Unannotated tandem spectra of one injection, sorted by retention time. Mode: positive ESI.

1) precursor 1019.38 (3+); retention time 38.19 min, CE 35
strong (>30%): 964.28 969.59 970.26 975.67 1001.78 1002.41 1004.62 1007.52 1008.17 1345.21
medium (5-30%): 934.00 939.77 940.49 960.66 963.64 965.15 966.21 983.30 988.74 994.87 998.88 1337.17

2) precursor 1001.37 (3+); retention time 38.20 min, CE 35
strong (>30%): 922.16 952.10 957.63 984.54 986.84 990.11
medium (5-30%): 916.11 942.67 946.22 958.48 971.15 976.77 981.00 983.88 985.85 1309.80 1317.76 1318.51 1319.30 1427.10 1435.95 1438.15

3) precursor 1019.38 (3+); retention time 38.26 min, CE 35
strong (>30%): 939.95 963.79 969.43 970.14 975.42 988.71 1002.21 1004.69 1007.77 1345.27
medium (5-30%): 934.03 958.70 960.40 965.21 966.16 976.23 994.60 998.65 1001.55 1003.97 1336.15 1462.65

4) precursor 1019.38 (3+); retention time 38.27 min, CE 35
strong (>30%): 940.01 964.69 969.98 975.69 998.91 1002.59 1004.68 1007.52 1008.18
medium (5-30%): 934.26 960.54 963.77 965.42 966.29 982.97 988.87 994.89 1001.75 1336.42 1345.13 1345.93 1462.70

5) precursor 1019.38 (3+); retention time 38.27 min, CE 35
strong (>30%): 940.26 963.91 970.06 975.99 1002.45 1004.76 1008.23 1345.58
medium (5-30%): 934.33 960.36 965.58 966.59 970.80 975.29 983.25 988.81 994.69 998.82 1001.85 1003.07 1007.60 1336.86

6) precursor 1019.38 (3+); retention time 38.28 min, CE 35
strong (>30%): 969.62 975.48 1001.93 1004.38 1007.73 1345.13
medium (5-30%): 928.22 933.96 939.74 963.05 964.00 965.13 966.31 970.29 982.68 988.71 992.92 994.67 998.17 998.78 1336.16 1462.60

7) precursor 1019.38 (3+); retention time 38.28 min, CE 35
strong (>30%): 940.19 964.77 969.95 970.67 975.85 976.49 989.04 995.09 999.10 1002.58 1004.65 1005.27 1007.81 1008.54 1345.73
medium (5-30%): 934.57 959.44 966.05 966.90 983.06 1003.33 1337.17

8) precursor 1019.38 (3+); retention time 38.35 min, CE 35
strong (>30%): 940.02 969.82 975.63 994.46 998.71 1002.16 1004.37 1007.49 1008.22 1345.17
medium (5-30%): 934.13 959.60 963.74 964.42 966.12 975.00 981.45 982.75 989.19 1005.21 1336.24 1462.73

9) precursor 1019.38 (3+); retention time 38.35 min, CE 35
strong (>30%): 939.80 969.77 975.61 998.77 1002.32 1004.51 1007.70 1008.37 1345.15
medium (5-30%): 934.18 960.61 964.00 965.04 965.89 970.63 981.84 988.90 994.75 1336.23 1336.99 1446.65 1462.72

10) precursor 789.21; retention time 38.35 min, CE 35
strong (>30%): 333.10 573.28
medium (5-30%): 288.32 318.02 375.10 387.35 403.27 442.33 465.00 495.15 529.44 545.31 613.32 627.07 630.41 656.94 670.39 727.56 756.42 771.38 780.12
weak (<5%): 527.17

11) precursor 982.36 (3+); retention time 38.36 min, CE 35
strong (>30%): 952.18 957.68 964.75 965.52 967.83 971.04
medium (5-30%): 897.07 902.82 928.09 939.39 945.32 946.25 948.44 951.57 958.94 961.42 962.16 967.17 1280.79 1289.62 1400.65 1409.40

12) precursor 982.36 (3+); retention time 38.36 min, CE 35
strong (>30%): 902.93 945.87 951.70 957.62 961.54 965.02 967.28 970.80
medium (5-30%): 897.15 942.61 944.76 946.58 948.29 958.92 1280.83 1289.30 1290.11 1353.50 1382.90 1391.56 1400.42 1409.25

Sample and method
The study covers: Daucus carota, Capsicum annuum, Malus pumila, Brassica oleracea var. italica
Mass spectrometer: LTQ-FT (Thermo Fisher Scientific)
Sample: organism: Spinacia oleracea; isolate: KDRI2022_SE62_KP013; tissue: shoot
Data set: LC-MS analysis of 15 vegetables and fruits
